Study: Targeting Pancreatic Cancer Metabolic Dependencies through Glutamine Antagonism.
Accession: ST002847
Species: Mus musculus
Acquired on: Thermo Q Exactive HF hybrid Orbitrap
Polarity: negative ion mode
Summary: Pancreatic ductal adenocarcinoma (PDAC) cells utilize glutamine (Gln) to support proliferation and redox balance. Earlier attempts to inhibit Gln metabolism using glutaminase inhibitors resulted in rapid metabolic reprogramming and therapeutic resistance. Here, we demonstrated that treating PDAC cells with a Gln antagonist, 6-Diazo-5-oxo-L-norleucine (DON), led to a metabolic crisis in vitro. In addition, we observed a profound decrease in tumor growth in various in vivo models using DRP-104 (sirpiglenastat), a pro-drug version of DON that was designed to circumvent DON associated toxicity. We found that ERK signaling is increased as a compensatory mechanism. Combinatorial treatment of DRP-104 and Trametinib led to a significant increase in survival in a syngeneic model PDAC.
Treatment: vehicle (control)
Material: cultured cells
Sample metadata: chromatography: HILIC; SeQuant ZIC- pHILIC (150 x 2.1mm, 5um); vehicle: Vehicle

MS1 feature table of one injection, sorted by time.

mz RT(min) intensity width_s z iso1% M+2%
215.8367 15.40 4.3e4 171 - - -
396.8241 15.40 3.2e4 9 - - -
279.2319 15.40 2.9e4 7 - - -
254.8932 15.42 1.1e5 12 - - -
98.9364 15.42 9.9e4 11 - - -
78.0538 15.42 9.3e4 9 - - -
78.0422 15.42 8.2e4 7 - - -
314.8757 15.42 6.8e4 11 - - -
294.8855 15.42 5.3e4 17 - - -
93.0176 15.42 4.7e4 112 - - -
196.8730 15.42 4.3e4 12 - - -
78.0197 15.42 4.0e4 10 - - -
458.8017 15.42 3.1e4 11 - - -
121.8978 15.42 2.9e4 18 - - -
218.9125 15.42 2.9e4 15 - - -
78.0463 15.42 2.8e4 9 - - -
236.8826 15.45 1.7e5 13 - - -
456.8060 15.45 1.3e5 16 - - -
121.9396 15.45 1.1e5 7 - - -
78.0302 15.45 9.1e4 7 - - -
121.9617 15.45 8.4e4 5 - - -
78.0527 15.45 6.9e4 7 - - -
96.7334 15.45 6.7e4 15 - - -
135.9700 15.45 5.4e4 16 - - -
97.9625 15.45 5.2e4 16 - - -
406.0135 15.45 4.1e4 13 - - -
78.0639 15.45 3.6e4 5 - - -
156.9253 15.45 3.0e4 24 - - -
78.9707 15.45 2.9e4 6 - - -
78.0406 15.45 2.7e4 6 - - -
78.0462 15.45 2.6e4 11 - - -
194.2844 15.45 2.6e4 13 - - -
218.9041 15.47 1.4e5 17 - - -
232.8823 15.47 8.0e4 17 - - -
98.9370 15.47 8.0e4 13 - - -
216.8522 15.47 4.5e4 13 - - -
121.9620 15.47 4.5e4 6 - - -
78.0651 15.47 4.0e4 12 - - -
157.1222 15.47 3.9e4 21 - - -
179.0550 15.47 3.8e4 66 - - -
276.8753 15.47 3.4e4 13 - - -
576.7551 15.47 3.3e4 12 - - -
78.0519 15.47 3.0e4 13 - - -
472.7798 15.47 2.7e4 13 - - -
121.9865 15.47 2.6e4 20 - - -
121.9182 15.49 8.9e4 9 - - -
94.9630 15.49 6.7e4 14 - - -
487.7621 15.49 5.9e4 12 - - -
91.0054 15.49 5.1e4 13 - - -
78.0426 15.49 4.8e4 8 - - -
238.8901 15.49 3.9e4 23 - - -
217.9075 15.49 3.0e4 12 - - -
388.9342 15.49 2.8e4 12 - - -
121.9640 15.51 8.1e4 14 - - -
78.0534 15.51 7.0e4 6 - - -
78.0309 15.51 6.6e4 6 - - -
175.9360 15.51 6.0e4 18 - - -
169.0971 15.51 2.7e4 31 - - -
138.9694 15.53 1.3e5 12 - - -
308.0467 15.53 6.8e4 25 - - -
442.0152 15.53 5.3e4 29 - - -
194.8792 15.55 7.5e4 4 - - -
78.0315 15.55 4.4e4 14 - - -
128.0343 15.55 4.3e4 21 - - -
158.9330 15.55 4.0e4 17 - - -
174.0113 15.55 3.0e4 17 - - -
336.8674 15.57 7.3e4 10 - - -
290.9666 15.57 5.4e4 14 - - -
91.0365 15.57 5.0e4 18 - - -
336.8767 15.57 4.1e4 13 - - -
80.9639 15.60 8.0e4 12 - - -
238.8999 15.60 5.1e4 10 - - -
78.0323 15.60 3.8e4 16 - - -
270.9244 15.62 6.5e4 12 - - -
96.9499 15.62 6.1e4 9 - - -
158.9339 15.62 3.0e4 21 - - -
348.9014 15.64 7.6e4 12 1 17 11
404.0425 15.64 4.6e4 17 - - -
133.0133 15.66 5.4e4 11 - - -
330.8909 15.66 3.0e4 11 - - -
96.9851 15.68 6.3e4 11 - - -
166.9744 15.68 3.5e4 19 - - -
78.0554 15.68 3.0e4 5 - - -
226.9408 15.70 9.6e4 18 - - -
288.9486 15.70 3.2e4 22 - - -
96.9499 15.73 4.8e4 13 - - -
207.8297 15.73 3.0e4 6 - - -
121.9451 15.73 2.9e4 6 - - -
254.9124 15.75 1.9e5 43 - - -
96.9420 15.75 1.5e5 6 - - -
96.9767 15.75 1.5e5 6 - - -
154.9460 15.75 6.7e4 7 - - -
265.1471 15.75 4.5e4 127 1 19 -
78.9454 15.75 4.5e4 16 - - -
79.9562 15.75 2.7e4 4 - - -
133.0130 15.77 5.4e4 138 - - -
314.8793 15.77 5.1e4 43 - - -
176.9350 15.80 1.8e5 45 - - -
96.9414 15.80 8.1e4 5 - - -
134.8642 15.80 7.8e4 15 - - -
